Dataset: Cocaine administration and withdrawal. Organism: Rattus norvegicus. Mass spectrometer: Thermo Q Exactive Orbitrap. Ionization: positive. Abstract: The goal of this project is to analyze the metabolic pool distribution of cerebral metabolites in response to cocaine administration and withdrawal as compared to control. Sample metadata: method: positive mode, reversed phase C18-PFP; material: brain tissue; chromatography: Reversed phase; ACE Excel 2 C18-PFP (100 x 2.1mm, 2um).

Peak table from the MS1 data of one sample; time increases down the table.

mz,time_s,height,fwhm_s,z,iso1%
921.5,38,4.1e4,3,1,74
497.7,38,4.0e4,2,-,-
976.7,38,4.0e4,5,-,-
868.5,38,4.0e4,4,-,-
501.1,38,3.9e4,3,-,-
790.5,38,3.8e4,6,-,-
577.2,38,3.7e4,6,-,-
553.9,38,3.6e4,3,-,-
759.8,38,3.6e4,6,-,-
643.8,38,3.6e4,2,-,-
655.1,38,3.4e4,3,-,-
789.7,38,3.4e4,3,-,-
569.4,38,3.4e4,2,-,-
915.7,38,3.3e4,4,-,-
884.9,38,3.3e4,2,-,-
623.9,38,3.3e4,4,-,-
929.7,38,3.2e4,5,-,-
975.8,38,3.2e4,3,-,-
965.2,38,3.2e4,4,-,-
870.7,38,3.2e4,4,-,-
873.5,38,3.1e4,3,-,-
812.0,38,3.0e4,3,-,-
164.1,39,1.2e5,2,-,-
206.2,39,9.1e4,2,-,-
983.1,39,7.8e4,2,-,-
734.2,39,7.1e4,3,-,-
835.3,39,6.8e4,3,-,-
674.8,39,6.5e4,3,-,-
874.1,39,6.5e4,4,-,-
343.9,39,5.6e4,2,-,-
831.9,39,5.4e4,2,1,59
780.8,39,5.4e4,4,-,-
933.0,39,5.2e4,4,-,-
988.1,39,5.2e4,3,-,-
123.8,39,4.9e4,1,-,-
912.1,39,4.8e4,4,-,-
616.7,39,4.6e4,3,-,-
794.9,39,4.5e4,3,-,-
807.0,39,4.3e4,1,-,-
601.7,39,4.2e4,6,-,-
879.7,39,4.2e4,4,-,-
694.8,39,4.0e4,4,-,-
767.1,39,4.0e4,2,-,-
905.2,39,3.9e4,4,-,-
686.1,39,3.9e4,7,-,-
846.8,39,3.8e4,4,-,-
887.1,39,3.6e4,3,-,-
777.7,39,3.6e4,1,1,79
748.8,39,3.6e4,5,-,-
676.2,39,3.5e4,2,-,-
769.2,39,3.5e4,3,-,-
814.8,39,3.4e4,4,-,-
980.2,39,3.4e4,4,-,-
659.3,39,3.3e4,3,-,-
355.8,39,3.1e4,2,-,-
779.0,39,3.1e4,3,-,-
358.2,39,8.4e4,2,-,-
952.3,39,6.5e4,5,1,68
480.8,39,6.0e4,5,-,-
821.6,39,5.0e4,3,-,-
696.5,39,4.9e4,4,-,-
554.9,39,4.9e4,2,-,-
899.0,39,4.7e4,1,-,-
539.9,39,4.5e4,2,-,-
586.0,39,4.4e4,3,-,-
754.6,39,4.2e4,3,-,-
825.0,39,4.1e4,5,-,-
747.7,39,4.0e4,4,-,-
823.7,39,3.4e4,3,-,-
849.2,39,3.3e4,4,-,-
914.7,39,3.3e4,6,-,-
941.1,39,3.3e4,3,-,-
921.1,39,3.2e4,4,-,-
558.5,39,3.1e4,3,-,-
924.6,39,3.0e4,3,-,-
308.9,40,1.5e5,1,-,-
126.2,40,1.3e5,2,-,-
151.1,40,1.2e5,2,-,-
340.9,40,1.1e5,1,-,-
230.9,40,1.1e5,1,-,-
431.0,40,8.6e4,1,-,-
606.9,40,8.4e4,2,-,-
441.1,40,8.3e4,1,-,-
590.8,40,7.2e4,3,-,-
324.9,40,7.2e4,1,-,-
523.6,40,6.5e4,1,-,-
967.5,40,5.7e4,3,-,-
555.8,40,5.6e4,3,-,-
966.1,40,5.1e4,5,-,-
507.3,40,4.7e4,3,-,-
382.9,40,4.6e4,2,-,-
881.8,40,4.3e4,1,1,80
872.5,40,4.1e4,3,-,-
645.7,40,4.0e4,3,-,-
622.4,40,4.0e4,1,-,-
722.4,40,3.0e4,2,-,-
276.4,40,1.2e5,1,-,-
108.0,40,6.4e4,2,-,-
143.2,40,5.6e4,2,-,-
340.3,40,5.3e4,2,-,-
934.9,40,3.6e4,3,-,-
770.3,40,3.5e4,2,-,-
459.8,40,3.0e4,1,-,-
272.8,40,1.4e5,2,-,-
362.6,40,1.4e5,2,1,11
306.1,40,1.2e5,2,-,-
330.8,40,7.7e4,2,-,-
267.1,40,5.7e4,2,-,-
236.7,40,4.1e4,2,-,-
320.9,40,3.1e4,4,-,-
299.8,41,1.4e5,3,-,-
291.2,41,1.3e5,2,1,24
209.0,41,1.4e5,2,1,14
327.0,41,9.8e4,2,-,-
174.2,41,9.2e4,2,-,-
130.2,41,8.5e4,3,-,-
294.2,41,6.6e4,2,-,-
112.2,41,4.5e4,1,-,-
207.2,41,1.2e5,3,-,-
225.9,41,6.1e4,2,-,-
375.0,41,6.0e4,3,-,-
357.0,42,1.1e5,2,-,-
332.1,42,6.5e4,3,-,-
245.7,42,6.2e4,2,-,-
201.4,42,5.5e4,4,-,-
356.1,42,5.0e4,2,-,-
230.1,42,3.6e4,2,-,-
183.2,42,3.4e4,3,-,-
241.1,42,1.4e5,2,1,19
319.8,42,8.9e4,2,-,-
481.8,42,8.0e4,2,-,-
367.8,42,7.7e4,2,-,-
220.0,42,5.0e4,3,-,-
343.9,42,4.7e4,3,-,-
212.8,42,4.5e4,2,-,-
378.1,42,4.4e4,3,1,23
194.9,43,1.4e5,4,-,-
383.7,43,1.2e5,2,1,14
472.8,43,1.1e5,2,1,28
159.1,43,9.4e4,2,-,-
376.8,43,9.2e4,2,-,-
472.0,43,6.3e4,2,-,-
432.8,43,6.0e4,2,-,-
268.2,43,5.9e4,2,-,-
368.9,43,3.8e4,2,-,-
530.3,43,3.8e4,3,-,-
345.7,43,3.7e4,2,-,-
432.1,43,3.0e4,3,-,-
352.3,43,3.0e4,3,-,-
145.1,43,9.8e4,4,-,-
261.0,43,8.4e4,5,-,-
352.9,43,7.3e4,3,-,-
529.7,43,6.0e4,2,-,-
489.9,43,5.8e4,3,1,19
187.1,43,5.8e4,5,-,-
620.4,43,5.6e4,2,1,13
304.2,43,5.1e4,2,-,-
233.0,43,4.3e4,2,-,-
358.9,43,3.6e4,2,-,-
880.7,43,8.6e4,2,-,-
529.0,43,5.1e4,2,-,-
284.0,43,4.0e4,1,-,-
262.1,43,3.3e4,4,-,-
423.0,43,3.1e4,3,1,28
197.0,44,1.2e5,4,-,-
175.2,44,1.1e5,2,-,-
781.8,44,9.7e4,1,-,-
195.9,44,9.4e4,2,-,-
328.1,44,8.2e4,2,1,21
701.7,44,5.9e4,3,-,-
342.3,44,5.8e4,2,-,-
774.5,44,5.7e4,3,1,42
797.6,44,3.9e4,2,-,-
627.7,44,3.7e4,2,1,41
157.2,44,1.2e5,2,-,-
181.0,44,1.0e5,5,-,-
282.9,44,8.4e4,2,-,-
455.0,44,7.5e4,2,1,21
264.9,44,6.4e4,3,-,-
954.4,44,4.8e4,3,-,-
796.7,44,4.7e4,3,-,-
698.8,44,4.3e4,2,1,42
879.5,44,3.9e4,3,-,-
666.7,44,3.8e4,3,-,-
342.9,45,1.4e5,2,-,-
612.6,45,6.9e4,3,-,-
207.0,45,5.5e4,4,-,-
182.1,45,4.2e4,4,-,-
302.9,45,3.6e4,2,-,-
881.6,45,3.3e4,4,-,-
555.7,45,5.3e4,2,-,-
538.0,45,4.7e4,4,-,-
177.1,45,4.3e4,3,-,-
287.9,45,1.1e5,3,-,-
213.9,45,9.7e4,3,-,-
126.0,45,6.4e4,9,-,-
176.0,46,6.4e4,3,-,-
270.9,46,5.3e4,5,-,-
337.1,46,4.2e4,3,-,-
602.3,46,3.8e4,4,-,-
